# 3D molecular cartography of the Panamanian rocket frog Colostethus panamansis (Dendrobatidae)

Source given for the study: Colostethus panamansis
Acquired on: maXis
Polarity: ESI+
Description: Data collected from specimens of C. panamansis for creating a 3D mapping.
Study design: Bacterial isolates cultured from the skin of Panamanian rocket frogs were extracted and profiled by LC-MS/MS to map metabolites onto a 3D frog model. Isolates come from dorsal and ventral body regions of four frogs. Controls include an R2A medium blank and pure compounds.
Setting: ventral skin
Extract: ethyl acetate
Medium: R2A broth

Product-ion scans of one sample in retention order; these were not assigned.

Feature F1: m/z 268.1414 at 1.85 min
strong (>30%): 211.1341 210.1546
medium (5-30%): 183.1399 110.0876 182.1535 165.1252 212.1415 228.1598 225.1592 236.1359 128.0894 156.0931 198.1423 118.0722 180.0942 191.1523 246.1790 97.0464 131.9658 111.0848 144.9757 164.1371

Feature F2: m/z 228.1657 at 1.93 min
strong (>30%): 169.1192 141.1216
medium (5-30%): 98.0730 141.0871 170.1276 167.1422 166.9676 96.0898 145.0240
weak (<5%): 142.1271 196.0920 99.0717 202.9970 169.0845

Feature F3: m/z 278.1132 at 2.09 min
strong (>30%): 216.1519 198.1399 244.1507
medium (5-30%): 262.1619 161.0909 130.1046 102.1050 234.1667 217.1552 127.0557 112.0547 196.1209 180.1262
weak (<5%): 154.1060 143.0757 152.1268 99.0568 150.1093

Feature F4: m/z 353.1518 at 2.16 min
strong (>30%): 269.1144 194.0694 108.0587
medium (5-30%): 317.1379 255.1319 253.1175 154.0696 166.0715 225.1212 138.0749 145.0797 223.1007 203.0939 150.0735 191.0921 270.1146 122.0748 156.0835 152.0578 180.0877 200.0840 237.1152

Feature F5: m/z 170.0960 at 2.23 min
strong (>30%): 134.0777
medium (5-30%): 152.0913 135.0806 124.0920 106.0772
weak (<5%): 153.0962

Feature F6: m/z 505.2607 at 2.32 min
strong (>30%): 205.1273 253.1537 421.2301
medium (5-30%): 233.1236 286.1767 235.1394 263.1431 281.1446 451.2416 189.1138 299.1722 469.2589 138.0759 433.2148 155.1010 217.1040 106.0433 209.1252 343.2193 206.1278 295.1631 136.0597

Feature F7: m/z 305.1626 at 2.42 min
strong (>30%): 191.1078 227.1336 223.1736 209.1214 287.1627 163.1136
medium (5-30%): 149.0912 269.1493 173.0948 145.0948 233.1261 165.0881 179.1035 137.0872 129.1190 161.0925 205.1243 162.1051 221.1199 130.0685 207.1098 135.1068

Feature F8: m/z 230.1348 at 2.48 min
strong (>30%): 141.0843 196.0871 211.0986 116.0851 182.1179 165.0851
medium (5-30%): 200.1306 212.1310 164.1035 169.0844 167.1028 144.1035 183.1192 197.0899 142.0905 113.0879 117.0962 107.0768 166.0933 99.0685 140.1097 113.0746

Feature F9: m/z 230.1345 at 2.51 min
strong (>30%): 141.0852 196.0892 200.1281 211.1002 182.1208
medium (5-30%): 116.0871 212.1335 125.0886 165.0902 99.0690 169.0863 167.1102 183.1369 184.1349 140.0922 204.9683 202.9987 212.1079 201.1309 155.1033 186.9839 114.0793

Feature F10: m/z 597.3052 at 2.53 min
strong (>30%): 417.2210 477.2505 513.2786 447.2401 459.2406 230.1518 489.2475 260.1622
medium (5-30%): 507.2702 290.1774 369.2162 399.2094 275.1794 453.2459 248.1576 387.2049 250.1767 495.2652 385.2279 429.2269 448.2375 308.1898

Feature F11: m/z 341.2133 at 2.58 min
strong (>30%): 244.1649 147.0969 130.0662
medium (5-30%): 245.1657 227.1299 195.1397 158.1118 127.1033 208.1566 152.0876 210.0969 191.0154 170.0817 322.1607 130.1145 306.1954 102.0722 145.1224 212.1705 140.1042 173.1170 97.0436

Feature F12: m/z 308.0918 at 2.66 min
strong (>30%): 112.0658 223.1767
medium (5-30%): 98.1107 157.1544 206.1225 114.0677 253.1932 113.0708 145.1529
weak (<5%): 224.1828 229.1352 143.0753 116.0462 110.0820 161.1123 201.1312

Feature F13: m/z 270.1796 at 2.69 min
strong (>30%): 211.1371
medium (5-30%): 212.1366 141.0839 165.1247 183.1392 110.0861 210.1520
weak (<5%): 98.0727

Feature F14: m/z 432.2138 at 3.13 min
strong (>30%): 189.1131
medium (5-30%): 190.1232 171.0984 173.0789 181.1347 231.1363 227.1423 145.0831 258.1715 199.1353 167.1153 238.1497 243.2017 318.7098 101.0788 162.1141 373.2902 370.2283 322.2135 380.2289 191.1409 307.1743

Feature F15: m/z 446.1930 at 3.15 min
strong (>30%): 152.0762 194.0917 314.1528
medium (5-30%): 278.1274 176.0799 296.1383 164.0815 206.0953 230.0982 218.0988 315.1575
weak (<5%): 279.1309 260.1120 153.0648

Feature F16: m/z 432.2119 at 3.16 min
strong (>30%): 189.1124 173.0777
medium (5-30%): 190.1138 369.2489 127.1006 231.1312 199.0989 171.1048 258.1916 216.1265 416.2661 276.1592 258.2168 339.9200 175.1401 367.0083 257.1773 302.1985 115.1073 157.1178 189.1496 390.2404

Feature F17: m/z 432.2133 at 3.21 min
strong (>30%): 189.1114 173.0777
medium (5-30%): 190.1146 181.1193 244.1257 231.1350 185.1184
weak (<5%): 398.7464 260.1635 166.1142 324.1052 369.2435 209.0876 102.9036

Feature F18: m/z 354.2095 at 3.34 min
strong (>30%): 211.1351 324.2123 180.1027
medium (5-30%): 268.1727 212.1464 166.1174 336.2210 183.1466 136.0810 135.0841 322.9599 95.0750 144.0953 165.1237 108.0557 184.1629 272.0713 102.0652 150.0851 164.0758 277.1406 175.1392

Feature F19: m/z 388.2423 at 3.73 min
strong (>30%): 304.2053 179.1419 209.1563 207.1348
medium (5-30%): 305.2128 334.2148 316.2112 238.1905 208.1356 98.0724 179.1712 199.1037 345.7153 185.0757 210.1638 180.1436 117.0817 148.0817 370.2527 184.1459 231.1045 178.1084

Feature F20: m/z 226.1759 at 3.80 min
strong (>30%): 209.1567 125.0880 154.0950
medium (5-30%): 181.1586 210.1537 126.0897 202.9966 155.1032 166.9631 176.9508 212.9756
weak (<5%): 181.1136 105.9464 111.0655 201.9833 197.0165

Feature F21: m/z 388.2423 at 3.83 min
strong (>30%): 179.1428 304.2057 209.1569 207.1415
medium (5-30%): 125.0869 305.2101 180.1447 334.2242 335.2300 316.2139 352.2370 208.1442 136.0939
weak (<5%): 370.2399 210.1544

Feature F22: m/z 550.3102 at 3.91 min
strong (>30%): 514.3138 209.1562 304.2048 532.3252 179.1427 496.3001
medium (5-30%): 436.2717 497.3005 334.2209 238.1841 515.3061 207.1441 370.2490 210.1617 239.1874 394.2684 452.2104 303.1946 384.2279 125.0844 101.1237 308.2088

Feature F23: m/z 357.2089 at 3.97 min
strong (>30%): 187.1324
medium (5-30%): 244.1612 155.0989 171.1001 143.0969 286.1939 245.1632 188.1345 127.1014 116.0868 209.1169 239.1491 129.0849 246.1531 297.6772 163.0957 269.1710 215.1031 169.0829 143.1200 156.1026 242.1331

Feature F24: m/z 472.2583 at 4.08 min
strong (>30%): 205.1075 209.1132 343.2164 240.1793 115.1041 309.1855
medium (5-30%): 308.1711 382.2237 155.1063 223.1565 281.1889 170.0661 226.1507 345.8456 268.1793 136.1265 191.1098 235.1102 175.1341 167.0995 198.1380 208.1372

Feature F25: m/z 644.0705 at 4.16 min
strong (>30%): 365.9082 347.8976 285.9324
medium (5-30%): 445.8900 368.9144 350.9022 267.9160 249.9113 250.9091 374.2351 178.1076 404.9968 525.2961 336.6951 367.9135 268.9220 366.9224 373.6744 437.2400 348.9136 546.3954 584.0784

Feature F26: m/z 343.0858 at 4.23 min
strong (>30%): 113.0490
medium (5-30%): 308.1562 165.0783 280.1560 326.1611 114.0517 133.0683 136.0922 281.1665
weak (<5%): 162.0887 127.0614

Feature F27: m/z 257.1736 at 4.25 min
strong (>30%): 128.0880 100.0880 176.9827 142.1074
medium (5-30%): 195.1030 211.1716 213.1197 167.0936 101.0984 178.9786 241.1138 167.0621 138.0705 198.1378 149.0974 121.1105 182.1134 129.0830 112.0499 181.9375 254.9870 220.9512

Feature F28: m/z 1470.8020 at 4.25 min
strong (>30%): 294.9769 392.9698 490.9570 196.9881 588.9464 686.9406
medium (5-30%): 784.9242 882.9195 1078.9087 441.0829 245.1216 980.9687 312.0074 492.9511 590.9545
weak (<5%): 980.9042 117.0111 343.1077

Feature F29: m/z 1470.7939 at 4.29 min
strong (>30%): 392.9669 490.9572 294.9774 196.9867 588.9500 686.9359
medium (5-30%): 784.9401 882.9252 980.9095 98.9963 1078.9031 1176.8826 589.9625
weak (<5%): 492.9630 245.1073 688.9468

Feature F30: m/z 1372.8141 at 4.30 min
strong (>30%): 392.9690 294.9776 490.9603 196.9881
medium (5-30%): 588.9457 686.9397 784.9277 590.9493 441.0938
weak (<5%): 394.9689 980.9092 882.9290 786.9321
